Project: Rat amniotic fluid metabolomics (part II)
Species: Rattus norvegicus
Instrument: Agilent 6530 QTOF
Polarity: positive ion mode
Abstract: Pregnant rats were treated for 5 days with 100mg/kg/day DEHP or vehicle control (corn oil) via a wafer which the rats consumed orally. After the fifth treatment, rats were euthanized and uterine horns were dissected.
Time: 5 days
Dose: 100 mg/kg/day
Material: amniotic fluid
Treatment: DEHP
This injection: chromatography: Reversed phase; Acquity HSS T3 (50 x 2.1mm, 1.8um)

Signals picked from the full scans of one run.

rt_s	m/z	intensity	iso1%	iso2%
537	434.118	1.7e3	-	-
539	143.034	2.3e3	-	-
540	192.066	4.6e3	-	-
540	184.996	2.9e3	-	-
541	136.040	2.3e3	-	-
544	85.043	2.8e3	-	-
545	170.990	1.9e3	-	-
545	168.984	1.8e3	-	-
545	144.986	1.8e3	-	-
546	178.123	1.7e3	-	-
546	227.124	1.8e3	-	-
546	173.978	1.7e3	-	-
548	149.003	2.7e3	-	-
550	168.015	1.7e3	-	-
550	143.997	4.7e3	-	-
551	271.116	2.8e3	-	-
552	168.986	1.6e3	-	-
553	143.034	2.2e3	-	-
554	85.043	2.9e3	-	-
555	189.546	2.6e3	24	-
555	134.040	1.8e3	-	-
556	321.097	2.8e3	21	-
556	168.984	1.7e3	-	-
557	186.997	1.7e3	-	-
561	227.126	2.4e3	-	-
562	397.160	5.7e3	20	39
562	170.988	2.0e3	-	-
563	186.994	2.0e3	-	-
566	85.043	2.9e3	-	-
566	168.986	1.8e3	-	-
567	128.987	3.2e3	-	-
568	481.263	4.0e3	29	-
569	144.987	1.8e3	-	-
569	184.993	3.7e3	-	-
569	136.040	1.9e3	-	-
573	116.069	1.8e3	-	-
577	151.037	2.6e3	-	-
579	222.960	2.1e3	-	-
582	184.996	2.9e3	-	-
582	140.994	1.8e3	-	-
584	168.985	1.9e3	-	-
585	249.147	2.6e3	16	-
586	222.960	2.0e3	-	-
587	980.904	1.7e3	-	-
589	194.118	4.1e3	-	-
592	136.039	2.2e3	-	-
593	199.130	3.6e3	-	-
595	523.138	1.7e3	-	-
596	244.087	1.8e3	-	-
597	313.198	2.0e3	-	-
597	178.123	1.8e3	-	-
599	139.966	1.8e3	-	-
600	475.327	6.1e3	29	8
603	107.070	1.8e3	-	-
603	186.994	2.1e3	-	-
604	163.133	4.2e3	9	-
605	144.987	1.8e3	-	-
606	197.079	4.4e3	-	-
607	525.289	3.2e3	-	-
613	123.057	4.3e3	-	-
613	73.066	3.0e3	-	-
614	131.106	5.3e3	-	-
614	170.990	2.2e3	-	-
614	194.118	4.3e3	-	-
614	85.043	3.2e3	-	-
615	144.985	2.3e3	-	-
615	168.985	2.2e3	-	-
622	73.066	4.0e3	-	-
622	291.113	6.9e3	12	-
622	131.107	5.3e3	-	-
623	123.057	4.7e3	-	-
626	136.041	1.9e3	-	-
626	186.994	1.9e3	-	-
627	173.978	1.6e3	-	-
630	207.159	6.9e3	-	-
630	73.065	3.2e3	-	-
631	243.078	2.0e3	-	-
633	156.987	1.7e3	-	-
634	186.992	2.2e3	-	-
636	186.996	1.8e3	-	-
639	179.105	7.0e3	-	-
639	149.059	2.4e3	-	-
640	223.130	3.1e3	-	-
640	213.110	2.3e3	-	-
640	285.096	5.4e3	16	-
641	149.004	2.8e3	-	-
642	569.313	1.8e3	-	-
642	200.025	1.7e3	-	-
642	140.986	1.6e3	-	-
642	247.096	5.1e3	15	-
643	186.992	2.1e3	-	-
643	134.041	1.7e3	-	-
645	140.994	1.7e3	-	-
646	134.547	4.7e3	-	-
646	227.061	2.8e3	-	-
646	185.115	2.1e3	-	-
646	171.102	5.2e3	13	-
646	185.117	2.2e3	-	-
647	268.086	2.2e3	-	-
648	173.978	1.7e3	-	-
649	136.040	2.0e3	-	-
650	213.109	2.0e3	-	-
651	143.032	3.0e3	-	-
657	222.960	2.4e3	-	-
662	170.990	2.1e3	-	-
665	186.990	2.0e3	-	-
665	200.023	1.6e3	-	-
666	227.126	4.3e3	-	-
666	140.991	1.8e3	-	-
666	237.111	2.1e3	-	-
667	173.978	1.8e3	-	-
667	186.994	2.0e3	-	-
667	136.041	1.8e3	-	-
667	155.107	1.7e3	-	-
669	163.039	8.4e3	-	-
669	137.524	3.3e3	-	-
670	164.036	1.7e3	-	-
670	142.967	5.2e3	-	-
674	145.956	2.0e3	-	-
676	140.068	2.2e3	-	-
676	140.993	1.7e3	-	-
677	128.987	4.3e3	-	-
678	99.971	1.9e3	-	-
678	178.124	1.7e3	-	-
678	140.985	1.8e3	-	-
680	229.141	5.4e3	11	-
680	186.994	2.4e3	-	-
681	144.985	2.2e3	-	-
681	170.990	1.9e3	-	-
682	136.041	1.8e3	-	-
685	167.100	1.7e3	-	-
692	588.410	2.9e3	33	-
692	186.992	2.2e3	-	-
692	214.918	1.9e3	-	-
693	211.097	3.8e3	-	-
695	222.960	2.4e3	-	-
695	333.146	2.2e3	-	-
695	200.025	1.8e3	-	-
696	351.252	1.7e3	-	-
697	173.978	2.0e3	-	-
699	136.042	1.7e3	-	-
699	168.016	1.8e3	-	-
701	191.085	2.7e3	20	-
701	213.066	5.8e3	-	-
702	277.048	4.2e3	22	-
702	168.985	2.6e3	-	-
706	453.187	1.8e3	-	-
708	136.041	2.1e3	-	-
710	186.990	2.2e3	-	-
714	361.140	2.9e3	30	-
714	151.037	2.4e3	-	-
714	383.122	1.6e3	-	-
717	186.990	2.2e3	-	-
717	227.128	2.1e3	23	-
717	195.107	1.6e3	-	-
720	186.993	2.4e3	-	-
721	333.145	2.2e3	-	-
721	140.988	2.1e3	-	-
722	453.187	4.4e3	24	36
723	144.985	2.3e3	-	-
723	134.040	1.6e3	-	-
724	214.917	1.7e3	-	-
724	513.208	2.3e3	25	36
725	186.990	2.2e3	22	-
728	168.985	2.5e3	-	-
728	222.960	2.5e3	-	-
729	237.145	1.8e3	-	-
730	333.145	2.2e3	-	-
730	355.128	2.2e3	-	-
730	301.120	1.9e3	-	-
731	170.990	2.1e3	-	-
731	107.029	1.9e3	-	-
732	173.978	1.9e3	-	-
732	168.016	1.6e3	-	-
733	129.028	1.7e3	-	-
734	476.302	4.2e3	35	-
734	186.992	2.4e3	-	-
737	214.918	1.8e3	-	-
737	195.110	1.7e3	-	-
738	86.960	1.6e3	-	-
740	170.989	1.9e3	-	-
742	143.996	5.7e3	-	-
743	136.040	2.1e3	-	-
746	140.989	2.3e3	-	-
747	144.984	2.6e3	-	-
747	86.097	1.6e3	-	-
749	222.960	2.5e3	-	-
752	186.994	2.5e3	-	-
752	173.978	2.1e3	-	-
753	178.123	1.7e3	-	-
755	222.146	2.3e3	-	-
756	254.173	2.0e3	-	-
758	173.975	1.9e3	-	-
758	233.151	4.4e3	16	-
758	151.037	2.4e3	-	-
759	140.993	2.5e3	-	-
759	144.985	2.3e3	-	-
759	129.028	1.9e3	-	-
766	140.993	2.2e3	-	-
768	136.044	1.6e3	-	-
770	140.985	2.2e3	-	-
774	143.032	2.8e3	-	-
774	140.993	2.2e3	-	-
774	489.164	2.0e3	-	-
775	166.087	2.1e3	-	-
775	136.040	2.3e3	-	-
775	140.962	1.7e3	-	-
777	140.988	2.3e3	-	-
779	86.959	1.7e3	-	-
781	249.127	2.0e3	-	-
781	186.990	2.7e3	-	-
782	170.990	2.0e3	-	-
786	168.016	1.8e3	-	-
787	563.200	5.0e3	-	-
787	565.199	3.2e3	-	-
788	166.087	2.8e3	-	-
788	140.992	2.7e3	-	-
788	173.977	2.3e3	-	-
789	144.984	2.5e3	-	-
791	203.103	2.4e3	-	-
791	129.028	1.7e3	-	-
794	194.118	4.1e3	-	-
800	170.991	1.6e3	-	-
809	129.026	1.9e3	-	-
810	156.990	1.8e3	-	-
812	236.072	6.5e3	-	-
812	347.161	3.9e3	22	-
812	214.090	2.1e3	-	-
817	249.112	3.2e3	-	-
819	168.016	1.6e3	-	-
820	214.921	1.7e3	-	-
823	186.993	2.7e3	-	-
823	186.990	3.2e3	-	-
823	140.989	2.2e3	-	-
823	129.027	1.8e3	-	-
824	141.553	1.8e3	-	-
825	168.018	1.7e3	-	-
825	185.118	4.1e3	-	-
827	173.976	2.2e3	-	-
829	139.967	2.6e3	-	-
829	173.979	1.9e3	-	-
831	140.994	2.4e3	-	-
833	140.963	1.8e3	-	-
835	261.111	2.1e3	-	-
837	173.979	1.8e3	-	-
837	136.044	1.7e3	-	-
838	347.161	3.4e3	29	-
840	214.918	2.0e3	-	-
840	140.962	2.0e3	-	-
840	271.152	1.7e3	-	-
842	315.135	1.7e3	27	-
848	136.040	1.9e3	-	-
848	173.978	2.1e3	-	-
849	155.107	2.9e3	-	-
850	187.133	2.0e3	17	-
850	435.181	1.6e3	-	-
852	140.988	2.6e3	-	-
853	170.990	2.1e3	-	-
854	345.207	3.5e3	33	-
854	129.027	1.9e3	-	-
857	136.041	2.0e3	-	-
859	144.986	2.2e3	-	-
861	214.920	1.7e3	-	-
864	140.994	2.6e3	-	-
865	213.146	8.4e3	-	-
865	222.960	2.7e3	-	-
865	170.990	2.1e3	-	-
866	371.185	1.9e3	-	-
867	140.988	2.6e3	-	-
867	156.991	1.8e3	-	-
868	144.984	2.7e3	-	-
868	136.040	1.9e3	-	-
869	129.023	2.0e3	-	-
871	331.205	2.9e3	-	-
871	376.189	2.1e3	-	-
871	140.963	2.0e3	-	-
872	394.223	5.2e3	28	-
872	415.151	3.4e3	23	-
872	430.108	2.6e3	-	-
872	431.117	1.6e3	-	-
872	396.171	2.4e3	-	-
873	317.137	5.7e3	18	-
873	277.144	4.4e3	-	-
875	171.057	1.8e3	-	-
875	325.143	4.0e3	25	-
876	173.976	2.3e3	-	-
876	227.164	2.0e3	-	-
878	275.117	3.4e3	-	-
878	168.016	2.0e3	-	-
878	59.050	4.8e3	-	-
878	115.060	1.9e3	-	-
879	191.164	5.9e3	-	-
879	115.112	3.3e3	-	-
879	170.987	2.2e3	-	-
880	140.985	2.4e3	-	-
881	186.990	3.1e3	-	-
881	315.121	7.7e3	23	-
881	192.140	3.2e3	-	-
881	127.111	1.8e3	-	-
882	200.024	2.5e3	-	-
883	151.036	2.5e3	-	-
884	129.024	2.1e3	-	-
885	144.985	2.2e3	-	-
886	144.982	2.9e3	-	-
886	300.278	2.1e3	-	-
887	142.967	6.6e3	-	-
889	129.028	2.3e3	-	-
890	156.990	1.7e3	-	-
892	200.026	1.8e3	-	-
893	324.227	3.9e3	-	-
893	214.918	1.9e3	-	-
894	132.003	4.7e3	-	-
894	277.142	4.3e3	21	-
894	129.024	1.9e3	-	-
895	170.991	1.8e3	-	-
898	265.144	2.1e3	-	-
899	221.150	1.8e3	-	-
901	177.055	4.1e3	13	-
902	136.041	2.1e3	-	-
903	347.189	2.6e3	-	-
904	347.184	2.8e3	-	-
904	170.990	2.1e3	-	-
905	307.087	3.4e3	-	-
905	57.071	2.7e3	-	-
906	302.107	3.3e3	-	-
906	205.017	3.2e3	-	-
907	151.557	3.8e3	27	-
913	222.961	2.1e3	-	-
913	140.994	2.6e3	-	-
915	307.093	2.4e3	-	-
917	254.173	3.7e3	-	-
917	255.159	3.1e3	-	-
917	181.137	1.7e3	-	-
918	156.991	1.9e3	-	-
918	223.131	1.8e3	-	-
919	168.016	2.3e3	-	-
921	277.147	3.1e3	-	-
921	278.151	2.9e3	-	-
921	165.091	2.8e3	-	-
921	179.571	2.0e3	-	-
921	170.987	1.7e3	-	-
921	301.141	5.2e3	26	-
921	279.160	5.2e3	21	-
921	140.990	2.7e3	-	-
922	186.989	3.2e3	-	-
923	149.004	2.1e3	-	-
924	136.042	2.2e3	-	-
925	186.990	3.1e3	-	-
925	139.967	3.0e3	-	-
926	251.163	2.7e3	-	-
926	149.011	2.0e3	-	-
926	317.136	6.0e3	20	-
927	347.222	4.4e3	23	-
928	369.205	4.8e3	27	-
928	315.135	2.4e3	-	-
929	129.029	2.2e3	-	-
929	170.993	1.9e3	-	-
930	136.040	2.3e3	-	-
930	186.988	3.3e3	-	-
930	373.236	3.3e3	27	-
931	299.128	5.7e3	27	-
931	170.988	1.7e3	-	-
932	265.178	4.8e3	21	-
933	179.109	1.6e3	-	-
933	149.005	1.9e3	-	-
934	173.975	2.1e3	-	-
935	144.984	2.9e3	-	-
935	156.990	1.8e3	-	-
937	140.991	2.7e3	-	-
937	129.027	2.4e3	-	-
939	315.135	3.4e3	22	-
939	170.988	1.8e3	-	-
939	337.112	1.7e3	-	-
941	143.996	5.6e3	-	-
941	111.011	1.8e3	-	-
943	170.993	1.7e3	-	-
943	156.990	1.9e3	-	-
943	155.029	1.8e3	-	-
945	261.096	2.2e3	-	-
946	156.994	1.9e3	-	-
947	247.132	2.9e3	17	-
947	149.022	7.1e3	-	-
947	143.107	5.3e3	19	-
947	237.146	2.6e3	-	-
947	388.108	2.5e3	24	-
947	353.098	1.7e3	-	-
948	347.082	7.2e3	19	5
948	174.044	4.8e3	-	-
948	161.118	1.9e3	-	-
948	394.074	1.8e3	-	-
949	168.021	2.0e3	-	-
951	141.573	3.2e3	-	-
951	282.141	2.4e3	-	-
951	162.086	2.4e3	25	-
953	317.137	1.7e3	-	-
953	223.133	4.8e3	-	-
954	140.988	2.8e3	-	-
955	170.989	2.0e3	-	-
957	129.027	2.7e3	-	-
957	144.984	2.5e3	-	-
